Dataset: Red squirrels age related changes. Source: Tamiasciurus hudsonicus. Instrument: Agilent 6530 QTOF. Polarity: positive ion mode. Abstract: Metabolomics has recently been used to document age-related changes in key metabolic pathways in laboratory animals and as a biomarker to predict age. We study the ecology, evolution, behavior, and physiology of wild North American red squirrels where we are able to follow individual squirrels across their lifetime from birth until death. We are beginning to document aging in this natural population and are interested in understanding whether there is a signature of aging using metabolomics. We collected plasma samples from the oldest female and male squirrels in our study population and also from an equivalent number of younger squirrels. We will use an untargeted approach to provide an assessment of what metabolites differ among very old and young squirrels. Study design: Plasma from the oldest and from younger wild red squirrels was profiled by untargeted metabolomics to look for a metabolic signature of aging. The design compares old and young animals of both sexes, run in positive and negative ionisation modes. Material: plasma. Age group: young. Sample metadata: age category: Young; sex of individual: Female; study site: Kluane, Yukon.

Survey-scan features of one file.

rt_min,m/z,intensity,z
20.40,221.155,3.1e3,-
20.42,409.220,3.9e3,1
20.44,295.190,2.2e3,-
20.45,243.136,2.2e3,-
20.48,391.282,2.6e3,1
20.50,413.269,4.2e3,1
20.50,391.286,2.5e3,1
20.52,200.201,2.3e3,-
20.54,421.222,5.5e3,1
20.54,205.195,2.4e3,1
20.55,335.222,2.5e3,1
20.63,365.137,8.8e3,1
20.63,301.216,3.5e3,1
20.68,319.227,3.0e3,-
20.69,359.221,2.6e3,1
20.70,317.212,3.6e3,1
20.70,339.192,2.0e3,1
20.70,454.295,1.9e3,-
20.70,355.227,1.8e3,1
20.72,300.290,6.6e3,1
20.73,289.154,3.4e3,-
20.80,349.234,2.5e3,-
20.80,579.294,1.8e3,-
20.80,149.024,3.7e3,-
20.84,961.948,6.0e3,-
20.84,931.276,3.3e3,-
20.85,966.698,2.5e3,-
20.85,289.155,7.7e3,-
20.85,963.350,3.6e3,-
20.85,803.053,1.6e3,-
20.86,446.349,4.1e3,-
20.86,902.750,3.5e3,-
20.86,875.922,3.2e3,-
20.88,313.143,3.0e3,-
20.88,281.247,2.8e3,-
20.88,850.759,2.2e3,-
20.89,823.532,3.2e3,-
20.90,822.814,5.4e3,-
20.91,337.235,2.7e3,-
20.93,849.569,2.2e3,-
20.94,463.270,1.9e3,-
20.94,849.984,1.8e3,-
20.95,874.810,2.5e3,-
20.95,823.669,1.8e3,-
20.96,205.086,5.6e3,-
20.96,149.023,4.2e3,-
20.96,579.289,2.9e3,-
20.97,469.294,2.7e3,-
20.97,447.312,2.1e3,-
21.01,929.461,1.9e3,-
21.02,337.231,4.8e3,-
21.02,337.178,4.2e3,-
21.03,315.196,5.9e3,1
21.06,796.118,2.7e3,-
21.08,385.219,3.3e3,-
21.09,385.223,3.8e3,-
21.10,378.241,1.7e3,-
21.12,302.304,2.9e3,-
21.14,273.185,1.9e3,-
21.16,337.235,4.1e3,1
21.16,317.210,2.2e3,-
21.17,423.220,4.2e3,-
21.17,401.232,1.9e3,-
21.22,275.162,3.1e3,-
21.23,871.082,1.8e3,-
21.24,293.209,7.6e3,-
21.24,253.214,2.5e3,-
21.25,995.315,1.7e3,-
21.26,356.280,6.1e3,-
21.26,476.279,2.4e3,-
21.28,265.178,6.8e3,1
21.28,301.217,5.3e3,1
21.28,540.368,2.5e3,1
21.28,183.174,2.1e3,-
21.28,562.349,1.9e3,-
21.30,281.247,4.0e3,-
21.30,309.205,2.4e3,-
21.31,269.210,2.0e3,-
21.31,277.215,1.9e3,-
21.32,402.358,3.3e3,-
21.35,353.234,2.1e3,-
21.36,413.266,3.6e3,1
21.40,400.341,3.8e3,-
21.40,468.308,2.4e3,-
21.41,492.309,1.7e3,-
21.42,819.487,1.6e3,-
21.45,297.239,2.0e3,-
21.46,295.224,7.6e3,1
21.46,172.975,1.9e3,-
21.47,247.227,2.1e3,-
21.47,335.220,1.7e3,-
21.49,97.969,2.0e3,-
21.51,421.234,3.2e3,1
21.51,172.977,1.8e3,-
21.52,289.178,2.4e3,-
21.52,249.184,2.1e3,-
21.52,337.238,1.7e3,-
21.54,295.220,6.8e3,-
21.54,493.359,2.2e3,-
21.55,427.287,2.8e3,-
